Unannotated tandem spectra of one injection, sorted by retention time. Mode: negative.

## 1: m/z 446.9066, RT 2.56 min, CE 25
# mass,I
81.7775,1817
97.4784,2822
150.7945,2063
174.9550,9999
242.9438,4585
331.9193,1904

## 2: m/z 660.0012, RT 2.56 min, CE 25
# mass,I
97.4778,2280
105.4758,1598
118.7228,1387
146.5471,1493
322.4724,1742
345.9419,1424
659.9961,9999

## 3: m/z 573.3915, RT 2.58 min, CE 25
# mass,I
87.9418,5424
139.1349,5786
288.2929,9999
403.0500,6196
523.5593,6000

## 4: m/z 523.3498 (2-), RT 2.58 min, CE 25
# mass,I
81.8258,7914
83.4713,7031
84.5093,6454
94.5429,9379
97.4786,9369
118.7891,7236
128.7968,7577
129.2414,8334
167.8866,8061
184.3750,9999
296.3588,8031
466.3753,8378
745.8005,8651
984.5380,9843

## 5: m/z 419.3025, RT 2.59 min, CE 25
# mass,I
97.4794,9999
126.4107,7157
133.0613,7543
134.2134,6464
178.7482,7089
230.3525,7421
262.6999,6606

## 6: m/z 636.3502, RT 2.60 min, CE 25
# mass,I
112.9840,9999
168.9815,3220
233.2274,4668
391.3328,3423
581.2491,4087

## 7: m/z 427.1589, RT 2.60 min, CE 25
# mass,I
99.9244,9711
100.9319,2668
115.9195,9999
116.9270,5683
157.8835,1864
182.1204,1655
265.1516,1715
338.3740,1844
409.1498,1965
427.1578,4292

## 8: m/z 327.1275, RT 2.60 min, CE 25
# mass,I
95.1263,370
99.9241,1299
100.9323,823
102.9473,472
115.9195,1165
116.9272,5170
146.9373,813
315.1283,451
327.1269,9999

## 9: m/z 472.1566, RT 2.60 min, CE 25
# mass,I
97.4754,8300
99.9239,7450
115.9192,9999
255.4628,6088
314.9997,6537

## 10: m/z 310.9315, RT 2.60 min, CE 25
# mass,I
146.9594,1011
155.8922,678
174.9552,9999

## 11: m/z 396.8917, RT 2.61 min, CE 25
# mass,I
143.0871,3242
146.9219,5151
150.8178,2771
192.9288,9999
221.1328,2925
259.2650,2905

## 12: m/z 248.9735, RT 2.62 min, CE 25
# mass,I
112.9843,81
248.9731,9999

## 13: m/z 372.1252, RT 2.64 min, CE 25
# mass,I
99.9238,9530
99.9298,2539
100.9317,3469
115.9191,9159
144.9225,4816
197.0104,2452
213.9095,2478
231.0289,2673
236.0150,3872
327.1270,9999

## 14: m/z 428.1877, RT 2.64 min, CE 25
# mass,I
99.9243,9999
116.9272,1157
117.9347,3032
381.1970,828

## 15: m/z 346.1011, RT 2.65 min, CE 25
# mass,I
118.8992,1858
174.0061,1963
310.1243,3730
346.0999,9999

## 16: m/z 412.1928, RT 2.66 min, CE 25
# mass,I
99.9242,1929
115.9188,1816
155.9511,5048
320.2126,1255
334.0419,1311
412.1924,9999

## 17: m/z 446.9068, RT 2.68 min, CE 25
# mass,I
94.0386,1322
97.4808,1870
100.8274,1424
174.9552,9999
242.9428,5429

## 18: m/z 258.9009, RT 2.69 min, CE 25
# mass,I
76.6438,404
82.6671,391
97.4790,675
99.9239,1311
200.8585,9999

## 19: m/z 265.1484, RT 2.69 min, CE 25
# mass,I
97.4790,1994
126.3724,1200
129.0730,1535
129.6345,1157
151.3932,1411
173.7386,1118
219.8447,1938
220.7399,1224
265.1483,9999

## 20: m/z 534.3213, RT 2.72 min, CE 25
# mass,I
85.5135,1533
91.7573,1527
97.4749,1914
97.4804,2392
123.1481,1625
202.5021,2081
203.3318,1487
250.6932,1850
251.6357,1628
309.2801,9999

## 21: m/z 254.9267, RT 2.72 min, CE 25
# mass,I
112.9840,1222
186.9397,9999

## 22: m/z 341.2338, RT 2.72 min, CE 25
# mass,I
75.0066,3086
100.9318,5786
104.9230,2093
115.9188,8217
158.9743,8900
187.7902,2063
222.8401,9999
282.0482,2004
297.2444,9921

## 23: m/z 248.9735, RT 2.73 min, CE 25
# mass,I
112.9843,60
248.9731,9999

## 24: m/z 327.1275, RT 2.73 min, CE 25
# mass,I
84.9367,348
99.9239,1368
100.9324,509
102.9471,431
104.8600,376
115.9194,829
116.9273,4292
116.9351,686
146.9375,808
327.1273,9999

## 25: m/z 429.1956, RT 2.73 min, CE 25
# mass,I
100.9320,3444
115.9189,9999
172.9540,6669
345.0990,3894
385.8101,3374

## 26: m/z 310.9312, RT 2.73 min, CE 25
# mass,I
97.4747,832
97.4802,1537
109.7524,757
146.9603,1110
174.9553,9999
185.4183,633

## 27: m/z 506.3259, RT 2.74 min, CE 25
# mass,I
77.1512,2187
83.4229,1993
92.6980,1996
97.4787,5463
149.4998,2047
309.2796,9999
457.2088,2275
506.3249,3222

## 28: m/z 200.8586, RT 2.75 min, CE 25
# mass,I
97.0277,449
97.9204,255
99.9244,2472
101.0900,212
115.9195,297
139.1120,684
157.0865,433
175.9834,252
183.1023,511
200.8589,9999

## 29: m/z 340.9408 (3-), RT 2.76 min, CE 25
# mass,I
97.4773,5380
115.1217,1760
115.9192,6176
119.3070,1721
124.5783,1394
126.5359,1489
138.0284,1609
158.9746,6450
179.1448,1632
210.5722,1867
222.8406,9999
275.3191,2021
297.2442,5273
309.5837,1896
351.6471,1833
436.7778,1698
759.2076,1991

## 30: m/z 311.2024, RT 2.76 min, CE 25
# mass,I
90.9220,626
146.9600,1061
149.0962,898
167.9327,686
174.9552,9999
311.1981,5346

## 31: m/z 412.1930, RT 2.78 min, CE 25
# mass,I
99.9241,1589
155.9514,3515
209.1314,577
255.2350,664
412.1924,9999

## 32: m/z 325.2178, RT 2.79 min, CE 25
# mass,I
77.7347,870
81.4892,906
87.6008,1183
97.4777,3120
156.4310,1036
325.2178,9999

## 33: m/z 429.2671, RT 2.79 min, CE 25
# mass,I
82.9522,221
99.9242,314
100.9322,2467
115.9194,9999
116.9273,429
131.0026,223
172.9540,1024
255.2329,518
265.8185,207
274.7544,219
334.3805,232

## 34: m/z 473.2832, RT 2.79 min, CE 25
# mass,I
87.4161,676
97.4750,972
97.4804,1181
126.8591,674
166.0147,635
186.4018,673
233.3921,800
473.2818,9999

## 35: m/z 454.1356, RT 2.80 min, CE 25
# mass,I
125.8719,2124
381.1060,9999
382.0836,1900

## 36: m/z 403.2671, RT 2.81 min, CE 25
# mass,I
99.9242,9999
115.9190,6450
116.9271,6496
171.1635,2190
174.8020,2190
174.8187,2405
267.8509,2279
403.2654,6507

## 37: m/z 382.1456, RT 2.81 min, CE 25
# mass,I
99.9240,4470
100.0067,4602
145.9579,4968
356.1657,9999

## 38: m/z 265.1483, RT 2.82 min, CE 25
# mass,I
96.9583,998
123.9332,734
147.1436,810
248.9735,796
265.1473,9999

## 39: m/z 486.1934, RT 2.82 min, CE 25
# mass,I
77.0079,4504
99.9241,4462
157.9669,6962
185.9619,9999
236.2681,5825
275.7535,4882
284.0047,5449
396.2016,6093
442.6715,6020

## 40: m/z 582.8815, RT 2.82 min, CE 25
# mass,I
79.0073,5439
106.0330,5278
174.9548,9999
580.9653,9589

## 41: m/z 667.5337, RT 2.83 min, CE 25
# mass,I
255.2328,9999
256.2357,284
667.5329,2196

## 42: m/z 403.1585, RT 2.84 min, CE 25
# mass,I
99.9240,9726
100.9318,4399
115.9193,7641
116.9268,6889
165.1823,2773
224.8928,3303
298.9823,3134
403.1569,9999

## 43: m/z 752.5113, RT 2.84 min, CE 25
# mass,I
255.2332,9999
329.6770,1483
385.0141,1499
481.5495,1526
576.2184,1825
667.5299,3310
699.0081,1700
752.5104,4235

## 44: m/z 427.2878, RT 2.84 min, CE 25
# mass,I
113.9249,3100
179.9355,2157
251.0553,2198
255.2332,8280
427.2880,9999

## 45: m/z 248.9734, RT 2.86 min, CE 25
# mass,I
112.9843,77
248.9731,9999

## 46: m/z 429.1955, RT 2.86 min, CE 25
# mass,I
99.9240,332
100.9324,3159
115.9194,9999
116.9269,704
119.8643,376
154.9429,401
155.1002,348
172.9542,1127
383.2580,362
429.1939,682

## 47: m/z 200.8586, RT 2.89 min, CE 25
# mass,I
75.0067,618
99.9242,1961
139.1118,1310
157.0867,520
183.1020,398
200.8588,9999

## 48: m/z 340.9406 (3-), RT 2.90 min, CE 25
# mass,I
97.4747,1542
97.4802,2016
100.9321,2151
115.0697,1180
115.9194,2873
127.4845,1199
158.9745,7514
165.8136,1494
172.6443,1138
205.2178,1344
222.8400,9999
252.6008,1410
297.2426,5629
530.7451,1273

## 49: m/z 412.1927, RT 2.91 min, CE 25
# mass,I
97.4791,5043
99.9237,3554
138.5309,2027
155.9509,3894
255.6942,1976
412.1953,9999

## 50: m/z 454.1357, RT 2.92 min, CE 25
# mass,I
76.8746,5410
125.8711,6410
129.9316,4145
381.1056,9999
450.7194,4648

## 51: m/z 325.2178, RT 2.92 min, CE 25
# mass,I
97.4750,2097
97.4801,1568
100.3861,1395
168.2359,1482
173.6245,1415
325.2162,9999

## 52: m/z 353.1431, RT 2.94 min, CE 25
# mass,I
99.9241,1733
115.9191,1492
116.9272,4118
158.9770,842
353.1419,9999

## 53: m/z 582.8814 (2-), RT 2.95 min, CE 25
# mass,I
83.2577,3725
85.9356,4379
97.4468,4545
97.4790,6733
153.4334,3479
154.3919,3996
174.9546,6157
199.7926,3540
215.9500,4040
242.9434,9999
276.3885,3803
310.9325,4570
360.2146,4345
406.2464,4646
955.4090,3825
1042.4427,4428

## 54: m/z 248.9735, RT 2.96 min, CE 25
# mass,I
112.9844,73
248.9731,9999

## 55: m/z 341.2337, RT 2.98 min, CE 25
# mass,I
75.0068,2697
99.9240,2102
100.9321,3938
115.9190,9628
116.9272,6093
142.8594,1831
158.9747,4179
199.8494,1752
222.8410,9999
297.2440,7480

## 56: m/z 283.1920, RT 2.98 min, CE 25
# mass,I
231.7926,3852
283.1927,9999

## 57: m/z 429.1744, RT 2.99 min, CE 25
# mass,I
99.9245,9999
100.9320,2854
115.9192,5678
116.9270,4873
328.3578,2246
333.9243,2195
425.1405,2512
429.1732,6132

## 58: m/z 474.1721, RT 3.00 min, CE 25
# mass,I
97.3347,4829
97.4773,7172
99.9237,9999
146.3439,3864

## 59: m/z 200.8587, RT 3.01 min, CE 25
# mass,I
75.0071,340
90.0810,236
97.0275,329
99.9242,2020
115.9194,361
139.0753,411
139.1123,918
157.0874,363
183.1032,511
200.8590,9999

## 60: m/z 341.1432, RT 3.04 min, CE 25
# mass,I
75.0068,2661
100.9317,2551
115.9191,5507
116.9272,4033
158.9747,5610
195.1303,1445
222.8394,9999
297.2447,6064
341.1433,7270

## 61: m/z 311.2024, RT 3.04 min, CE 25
# mass,I
92.1048,460
149.0964,1318
174.9553,9999

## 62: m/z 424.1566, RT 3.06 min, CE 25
# mass,I
85.9019,3059
99.9238,9999
102.0409,3603
379.1595,5405

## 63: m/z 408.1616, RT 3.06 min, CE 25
# mass,I
274.8444,8656
294.0389,7460
312.0860,8188
346.1590,9999
364.1714,9599
371.1719,7875

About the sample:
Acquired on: Thermo Q Exactive Orbitrap
Method: negative ion mode
Run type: pooled QC
Sample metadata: sample source: Renal cancer cells (RCC4) Factor Value[Ion; material: Renal cancer cells (RCC4); chromatography: Reversed phase; ACQUITY UPLC CSH C18 (150 x 2.1mm,1.7um)
Study: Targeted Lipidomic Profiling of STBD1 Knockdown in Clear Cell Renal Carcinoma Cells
